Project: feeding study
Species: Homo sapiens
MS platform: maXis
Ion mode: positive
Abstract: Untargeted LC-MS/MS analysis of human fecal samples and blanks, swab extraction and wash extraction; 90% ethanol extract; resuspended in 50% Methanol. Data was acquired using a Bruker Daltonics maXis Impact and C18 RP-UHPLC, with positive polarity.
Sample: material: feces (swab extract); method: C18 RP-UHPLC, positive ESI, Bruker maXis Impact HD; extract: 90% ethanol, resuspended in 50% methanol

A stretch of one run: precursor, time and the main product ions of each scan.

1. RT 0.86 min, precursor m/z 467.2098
120.0797 5
130.0505 4
136.0746 2
146.0605 2
147.0762 4
166.0841 3
177.0900 2
191.1157 2
209.1257 11
219.1142 3
231.1122 2
237.1098 4
253.1420 3
267.1215 6
269.1366 3
279.1188 2
309.1692 2
467.2096 100

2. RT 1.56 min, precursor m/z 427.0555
125.0150 15
140.9845 22
141.0114 15
143.0005 17
152.0265 74
154.0232 31
158.0084 39
169.0048 100
170.0382 19
171.0028 33
184.0275 25
197.0510 84
198.0314 69
200.0301 31
211.0963 9
223.1427 17
225.1083 10
230.0292 41

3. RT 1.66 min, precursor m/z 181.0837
97.9687 6
115.0539 75
116.0610 39
117.0637 11
123.0809 19
143.0746 4
144.0585 100
145.0612 14
151.0304 5
165.9954 5

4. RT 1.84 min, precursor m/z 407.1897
123.0444 5
123.0807 5
197.0458 7
223.0924 6
226.0974 6
236.0427 7
237.1125 6
239.0908 7
267.1189 8
279.1132 8
347.1899 8
349.2049 6
407.1898 100

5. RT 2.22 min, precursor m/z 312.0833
113.0142 8
125.0150 32
127.0120 9
140.0287 8
141.0102 58
142.0875 7
143.0081 13
152.0275 63
154.0237 29
169.0052 100
170.0092 15
170.0377 18
171.0021 35
172.0337 8
198.0318 43
199.0347 7
200.0292 15
264.0795 15

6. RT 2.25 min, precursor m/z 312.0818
113.0155 12
125.0148 16
127.0139 12
140.0238 11
141.0107 55
143.0064 17
152.0257 79
153.0286 7
154.0245 18
169.0051 100
170.0376 22
171.0025 35
172.0320 7
198.0322 35
200.0300 17
264.0770 12
266.0750 8
310.0858 8

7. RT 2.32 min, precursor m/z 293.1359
91.0568 20
109.0626 7
113.0157 21
119.0492 15
123.0814 11
125.0154 46
136.0760 80
140.0265 13
141.0092 53
150.0775 18
152.0264 77
163.0346 9
169.0055 100
170.0096 9
170.0343 29
198.0301 36
237.1092 11
293.1328 17

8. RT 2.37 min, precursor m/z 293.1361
91.0546 11
97.0641 6
113.0152 17
123.0813 8
125.0140 38
136.0748 40
140.0255 14
141.0106 44
144.0830 10
150.0781 15
152.0265 91
157.1010 7
169.0056 100
170.0367 31
179.1053 7
198.0315 60
237.1105 14
250.0987 9

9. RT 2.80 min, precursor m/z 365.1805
110.0716 4
123.0802 4
139.0069 5
163.0731 5
167.0686 8
209.0790 4
249.1057 4
260.9366 4
305.1451 5
307.1482 4
309.1339 4
347.1670 100
348.1731 11
363.1687 5
365.1773 60

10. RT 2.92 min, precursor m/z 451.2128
70.0668 2
120.0791 2
173.0883 2
193.0877 2
203.1032 2
221.0589 2
221.1142 3
251.0224 2
251.1211 4
257.0768 2
263.1402 2
265.1042 2
267.1149 3
269.1424 2
449.2001 19
451.2137 100

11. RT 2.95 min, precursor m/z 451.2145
116.0710 2
173.0758 2
181.0840 2
195.0954 1
219.1494 2
253.1401 3
265.0989 2
267.1205 2
319.1871 1
449.1993 15
451.2155 100

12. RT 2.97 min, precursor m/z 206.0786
94.0658 18
95.0730 14
123.0682 60
124.0697 2
136.0778 2
206.0787 100

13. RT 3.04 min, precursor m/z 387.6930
72.0817 7
103.0559 8
110.0716 69
120.0811 100
121.0852 11
128.1065 9
156.0762 14
158.0936 6
166.0596 7
171.0776 20
176.1074 19
193.1053 5
239.1138 33
242.1510 7
257.1258 40
268.1074 7
285.1345 12
386.1774 5

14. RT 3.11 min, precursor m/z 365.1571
305.1575 41
306.1594 5
363.1631 100
365.1595 27

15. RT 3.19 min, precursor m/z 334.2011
109.0670 9
111.0058 8
116.1067 100
120.0816 8
123.0802 8
129.0178 54
129.1022 10
130.0509 8
139.0043 13
161.1003 7
174.1097 11
175.0264 9
183.0669 22
211.0625 7
215.0661 9
261.1298 21
277.1366 7
334.2012 62

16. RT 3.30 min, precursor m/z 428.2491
87.0452 59
89.0570 65
110.0711 55
111.0432 62
120.0805 71
122.0575 52
133.0623 52
133.0845 96
147.1133 46
164.0700 98
169.0006 55
173.1302 51
183.1488 100
187.1104 64
244.1654 57
253.1054 46
261.1325 63
411.2264 90

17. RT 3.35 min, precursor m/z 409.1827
349.1832 39
350.1861 7
407.1882 100
409.1848 12

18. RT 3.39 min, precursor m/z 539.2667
86.0965 1
110.0720 1
120.0805 1
235.1578 1
279.1331 1
281.1418 1
293.1425 1
295.1172 1
295.1545 1
379.1639 1
537.2506 2
539.2673 100

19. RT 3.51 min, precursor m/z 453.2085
393.2091 30
394.2110 4
451.2138 100
453.2130 10

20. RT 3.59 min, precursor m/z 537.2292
477.2285 11
523.2721 18
535.2343 100
537.2305 84

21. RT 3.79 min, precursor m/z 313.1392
139.0515 38
145.0170 44
148.0560 24
154.0229 30
155.0255 23
160.0565 23
161.0638 86
163.0274 38
171.0020 36
181.0379 23
189.0428 59
207.0526 58
233.0686 57
251.0787 39
269.1139 35
277.0948 35
291.1269 69
313.1392 100

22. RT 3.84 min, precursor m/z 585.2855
525.2867 9
583.2908 100
585.2884 20

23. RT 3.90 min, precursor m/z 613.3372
613.3378 100
613.6670 2
613.7559 1

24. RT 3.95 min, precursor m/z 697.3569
697.3575 100
697.7095 1
697.8032 1

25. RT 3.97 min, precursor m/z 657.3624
654.3344 1
657.3632 100

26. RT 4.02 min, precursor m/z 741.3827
741.3834 100
741.7465 1
741.8432 1

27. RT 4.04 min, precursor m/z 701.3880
698.3605 1
701.3888 100

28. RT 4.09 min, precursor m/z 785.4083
785.4080 100
785.7817 1

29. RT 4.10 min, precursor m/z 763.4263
87.0439 4
89.0591 12
111.0439 3
133.0847 21
155.0690 8
177.1106 7
761.3865 100

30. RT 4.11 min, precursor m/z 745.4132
742.3851 1
745.4131 100

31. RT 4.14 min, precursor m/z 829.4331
829.4333 100
829.8177 1

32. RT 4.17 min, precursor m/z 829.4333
89.0594 1
133.0853 1
177.1110 1
829.4328 100

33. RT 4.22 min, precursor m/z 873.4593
89.0596 1
133.0849 1
177.1102 1
873.4586 100

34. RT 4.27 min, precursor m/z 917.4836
89.0595 1
133.0845 2
177.1104 1
917.4838 100

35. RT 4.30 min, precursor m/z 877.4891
89.0591 1
133.0846 1
873.4556 1
874.4595 2
875.4653 1
877.4881 100

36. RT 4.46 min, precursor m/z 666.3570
87.0421 15
89.0580 71
133.0829 100
155.0666 13
177.1081 33
217.0998 19
261.1251 30
305.1501 39
349.1745 48
393.2001 55
437.2259 76
438.2292 16
481.2509 80
482.2534 21
525.2758 63
526.2795 16
569.3005 38
613.3254 16

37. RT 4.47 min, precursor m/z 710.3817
87.0422 13
89.0580 65
133.0828 100
155.0661 12
177.1078 38
261.1253 18
287.1422 12
305.1501 29
331.1664 11
349.1748 38
393.2002 42
437.2251 46
481.2505 50
482.2532 13
525.2754 45
569.3004 26
613.3254 12
707.3478 15

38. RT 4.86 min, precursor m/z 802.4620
89.0611 3
133.0874 6
144.0785 3
166.0918 3
177.1142 4
188.1052 2
210.1185 1
221.1412 1
232.1324 1
799.4526 4
799.9579 3
800.4608 2
802.4620 100

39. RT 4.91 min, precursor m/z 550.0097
73.0303 21
80.0565 17
87.0462 15
89.0617 82
90.0650 4
102.0696 37
111.0752 4
117.0933 4
124.0830 31
131.0726 6
133.0884 100
134.0917 7
144.0795 4
146.0964 10
155.1019 8
175.0997 3
177.1153 32
221.1424 5

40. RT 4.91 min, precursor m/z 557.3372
73.0303 11
80.0564 9
87.0459 10
89.0617 73
102.0697 25
124.0830 24
133.0883 100
144.0796 21
146.0965 12
166.0928 10
177.1153 49
221.1424 12
349.1891 7
393.2163 10
437.2434 10
481.2704 9
525.2979 9
555.3119 8

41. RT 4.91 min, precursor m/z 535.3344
73.0303 23
80.0563 20
87.0460 16
89.0616 88
90.0647 4
102.0697 39
111.0750 5
117.0930 3
124.0829 30
131.0723 6
133.0883 100
134.0911 6
144.0792 6
146.0963 11
155.1023 7
166.0927 3
177.1152 36
221.1428 7

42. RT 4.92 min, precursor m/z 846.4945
87.0462 1
89.0617 6
102.0696 1
124.0829 1
131.0730 1
133.0883 15
144.0793 3
155.1016 2
166.0930 3
175.0997 1
177.1153 8
188.1064 2
210.1201 1
221.1424 2
843.4857 3
843.9955 3
844.4998 2
846.4942 100

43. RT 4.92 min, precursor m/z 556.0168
73.0302 11
80.0566 11
87.0462 9
89.0616 77
102.0695 25
124.0829 23
133.0883 100
134.0916 6
144.0794 17
146.0965 13
166.0923 9
177.1152 51
221.1423 12
349.1898 7
393.2162 9
437.2435 10
481.2697 9
525.2965 8

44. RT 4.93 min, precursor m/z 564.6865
73.0304 22
80.0567 16
87.0462 14
89.0619 80
90.0654 4
102.0698 37
111.0751 4
117.0937 4
124.0832 30
131.0729 5
133.0886 100
134.0918 6
144.0796 4
146.0968 11
155.1019 10
175.0999 3
177.1156 34
221.1423 5

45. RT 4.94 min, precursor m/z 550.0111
73.0303 20
80.0567 20
87.0459 14
89.0618 86
90.0655 4
102.0698 35
111.0754 4
124.0830 30
131.0727 5
133.0885 100
134.0917 6
144.0799 5
146.0968 9
155.1023 9
166.0933 5
177.1155 36
221.1425 5
452.3177 4

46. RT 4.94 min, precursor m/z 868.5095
87.0465 2
89.0618 9
102.0698 2
124.0832 2
131.0734 1
133.0886 20
134.0918 1
144.0798 3
155.1021 2
166.0933 3
175.0999 2
177.1156 11
188.1069 2
221.1430 3
865.5003 3
866.0089 4
866.5148 2
868.5092 100

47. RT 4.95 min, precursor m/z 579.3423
73.0304 14
80.0566 14
87.0461 12
89.0619 67
102.0698 33
111.0753 4
117.0934 4
124.0832 30
131.0728 6
133.0886 100
134.0922 6
144.0799 5
146.0966 12
155.1022 11
166.0932 4
175.0997 4
177.1156 37
221.1426 6

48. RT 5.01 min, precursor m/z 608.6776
73.0262 15
80.0519 16
87.0411 15
89.0566 74
102.0639 36
111.0686 5
117.0867 5
124.0757 33
131.0649 5
133.0808 100
134.0841 6
144.0714 5
146.0881 12
155.0928 11
177.1052 37
180.0951 24
221.1297 6
303.1581 12

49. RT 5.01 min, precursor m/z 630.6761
73.0261 8
80.0516 8
87.0411 9
89.0567 63
102.0639 21
124.0758 22
133.0808 100
144.0713 26
146.0880 14
166.0837 15
177.1053 55
188.0958 7
221.1297 14
393.1946 8
437.2184 7
481.2421 7
628.6539 11
628.9886 10

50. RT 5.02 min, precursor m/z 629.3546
73.0263 8
80.0518 8
87.0411 10
89.0566 65
102.0640 21
124.0760 23
133.0807 100
134.0844 7
144.0712 24
146.0881 13
155.0931 8
166.0835 15
177.1052 53
188.0955 7
221.1296 15
393.1939 9
437.2180 8
481.2436 7

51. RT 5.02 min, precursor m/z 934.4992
87.0410 4
89.0565 17
102.0635 3
124.0760 4
131.0654 3
133.0807 36
134.0839 3
144.0713 3
146.0886 2
155.0928 4
166.0841 3
175.0902 3
177.1055 19
221.1293 6
931.4899 4
931.9991 5
932.5023 3
934.4949 100

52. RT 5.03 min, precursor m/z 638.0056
73.0238 12
80.0492 13
87.0382 13
89.0537 66
102.0604 31
111.0650 4
117.0827 4
124.0718 30
131.0605 7
133.0764 100
134.0797 7
144.0666 7
146.0833 13
155.0878 11
166.0783 6
175.0835 4
177.0993 40
221.1222 7

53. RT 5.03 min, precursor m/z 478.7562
73.0237 42
80.0493 20
87.0378 18
89.0536 100
90.0570 5
102.0605 36
111.0651 5
115.0674 4
117.0822 3
124.0720 29
131.0594 3
133.0764 95
134.0798 7
146.0830 8
155.0877 5
177.0997 32
178.1028 3
221.1227 4

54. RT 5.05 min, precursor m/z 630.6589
80.0491 9
87.0381 14
89.0537 67
102.0605 25
124.0720 25
133.0763 100
144.0662 28
146.0831 13
166.0777 14
177.0994 50
221.1223 11
355.2371 47
356.2403 12
373.2484 10
447.2105 10
465.2188 12
628.6338 10
628.9686 8

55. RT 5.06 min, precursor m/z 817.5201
337.2272 8
355.2366 100
356.2396 35
357.2426 4
373.2454 49
374.2487 14
391.2545 5

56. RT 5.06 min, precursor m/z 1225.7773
337.2273 4
355.2365 85
356.2395 24
357.2426 3
373.2456 100
374.2488 30
375.2513 4
391.2545 25
392.2580 7
799.5100 7
800.5134 4
817.5194 14
818.5225 7

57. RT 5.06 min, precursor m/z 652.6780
73.0234 12
80.0488 13
87.0379 13
89.0533 59
102.0601 31
111.0646 4
117.0821 5
124.0713 34
131.0605 6
133.0759 100
134.0792 6
146.0828 14
155.0870 12
168.0942 3
175.0833 4
177.0987 37
178.1026 4
221.1215 6

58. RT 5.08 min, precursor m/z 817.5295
337.2312 7
355.2406 100
356.2439 28
357.2470 3
373.2499 38
374.2531 11
391.2591 4

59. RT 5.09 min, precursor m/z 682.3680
73.0243 10
80.0499 10
87.0390 13
89.0544 59
102.0612 28
117.0835 5
124.0728 30
131.0618 7
133.0774 100
134.0807 7
144.0677 8
146.0842 15
155.0890 13
166.0792 6
168.0960 4
175.0851 6
177.1007 44
221.1241 8

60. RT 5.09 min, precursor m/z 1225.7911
337.2309 4
355.2406 88
356.2438 23
357.2471 3
373.2499 100
374.2532 27
375.2564 4
391.2592 22
392.2626 6
799.5193 5
817.5278 10
818.5313 5
